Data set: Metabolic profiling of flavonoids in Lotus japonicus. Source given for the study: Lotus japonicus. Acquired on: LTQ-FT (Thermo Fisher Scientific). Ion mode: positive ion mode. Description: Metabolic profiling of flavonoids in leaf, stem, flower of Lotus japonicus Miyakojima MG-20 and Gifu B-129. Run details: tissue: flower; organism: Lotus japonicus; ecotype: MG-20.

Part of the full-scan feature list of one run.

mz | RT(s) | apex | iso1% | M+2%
235.1826 | 7 | 1.0e5 | - | -
609.2705 | 7 | 1.0e5 | - | -
272.1931 | 7 | 6.3e4 | - | -
376.0378 | 9 | 5.1e4 | - | -
249.2059 | 12 | 5.9e4 | - | -
376.0378 | 14 | 5.3e4 | - | -
378.0348 | 14 | 5.3e4 | - | -
266.2324 | 14 | 3.8e4 | - | -
266.2323 | 17 | 3.4e4 | - | -
1126.6463 | 18 | 3.0e4 | - | -
271.1878 | 18 | 3.8e4 | - | -
249.2058 | 23 | 4.6e4 | 16 | -
376.0379 | 26 | 6.4e4 | - | -
380.0320 | 28 | 2.2e4 | - | -
271.1878 | 29 | 4.2e4 | - | -
378.0349 | 31 | 6.3e4 | - | -
249.2058 | 32 | 5.3e4 | - | -
378.0349 | 33 | 6.3e4 | - | -
376.0378 | 33 | 6.2e4 | - | -
376.0379 | 37 | 7.2e4 | - | -
249.2058 | 38 | 4.9e4 | - | -
570.3221 | 40 | 2.9e4 | - | -
266.2323 | 41 | 3.8e4 | - | -
550.8480 | 42 | 1.7e4 | - | -
235.1803 | 47 | 1.6e4 | - | -
378.0349 | 49 | 6.4e4 | - | -
271.1877 | 49 | 3.4e4 | - | -
249.2059 | 49 | 4.6e4 | - | -
266.2324 | 49 | 4.3e4 | - | -
1101.6545 | 50 | 1.9e4 | - | -
1126.6477 | 52 | 4.1e4 | - | -
380.0320 | 52 | 2.2e4 | - | -
271.1877 | 54 | 3.4e4 | - | -
249.2058 | 55 | 4.2e4 | - | -
266.2324 | 56 | 4.2e4 | - | -
550.8480 | 56 | 1.7e4 | - | -
1125.6482 | 60 | 1.1e5 | - | -
1102.6571 | 61 | 1.6e4 | - | -
249.2058 | 62 | 4.7e4 | - | -
380.0319 | 62 | 2.0e4 | - | -
610.2702 | 62 | 6.9e4 | - | -
377.0433 | 62 | 6.1e4 | - | -
266.2324 | 63 | 3.6e4 | - | -
811.4175 | 64 | 5.2e4 | - | -
271.1878 | 64 | 3.5e4 | - | -
570.3252 | 67 | 2.5e4 | - | -
810.3955 | 68 | 8.9e4 | - | -
249.2058 | 68 | 4.0e4 | 25 | -
378.0350 | 74 | 6.2e4 | - | -
610.2838 | 75 | 1.0e5 | - | -
1101.6544 | 77 | 1.8e4 | - | -
249.2059 | 79 | 4.6e4 | - | -
271.1878 | 79 | 3.5e4 | 13 | -
380.0319 | 79 | 2.1e4 | - | -
266.2323 | 80 | 4.1e4 | - | -
1120.7277 | 81 | 3.0e4 | - | -
250.2099 | 83 | 5.8e4 | - | -
249.2058 | 83 | 4.3e4 | - | -
266.2323 | 85 | 3.9e4 | - | -
271.1878 | 85 | 3.2e4 | - | -
378.0349 | 86 | 6.2e4 | - | -
610.2645 | 88 | 9.3e4 | - | -
540.6146 | 89 | 5.7e4 | - | -
249.2058 | 91 | 4.2e4 | - | -
609.2685 | 92 | 1.8e4 | - | -
249.2058 | 94 | 4.0e4 | - | -
266.2324 | 95 | 3.4e4 | - | -
550.8483 | 95 | 1.6e4 | - | -
377.0403 | 96 | 5.6e4 | - | -
1126.6484 | 96 | 2.7e4 | - | -
570.3240 | 97 | 1.6e4 | - | -
376.0379 | 98 | 6.1e4 | - | -
378.0349 | 98 | 5.7e4 | - | -
266.2324 | 100 | 3.8e4 | - | -
249.2057 | 102 | 3.7e4 | - | -
810.3982 | 103 | 6.9e4 | - | -
540.9473 | 103 | 5.1e4 | - | -
610.2691 | 104 | 7.3e4 | - | -
266.2323 | 106 | 3.5e4 | - | -
249.2059 | 107 | 4.1e4 | - | -
378.0349 | 110 | 5.5e4 | - | -
380.0320 | 110 | 2.0e4 | - | -
611.2877 | 110 | 1.9e4 | - | -
271.1878 | 111 | 2.9e4 | - | -
266.2324 | 112 | 3.3e4 | - | -
561.8318 | 114 | 1.9e4 | - | -
380.0320 | 114 | 1.6e4 | - | -
378.0349 | 115 | 5.2e4 | - | -
249.2058 | 116 | 4.1e4 | 16 | -
266.2323 | 116 | 3.3e4 | - | -
480.9823 | 117 | 1.8e4 | - | -
271.1878 | 117 | 2.7e4 | - | -
810.3952 | 119 | 6.0e4 | - | -
480.9840 | 120 | 2.0e4 | - | -
266.2324 | 120 | 3.5e4 | - | -
810.3936 | 123 | 6.3e4 | - | -
249.2059 | 124 | 4.2e4 | - | -
271.1878 | 124 | 2.6e4 | - | -
378.0349 | 126 | 5.2e4 | 19 | -
1125.6466 | 128 | 1.1e5 | - | -
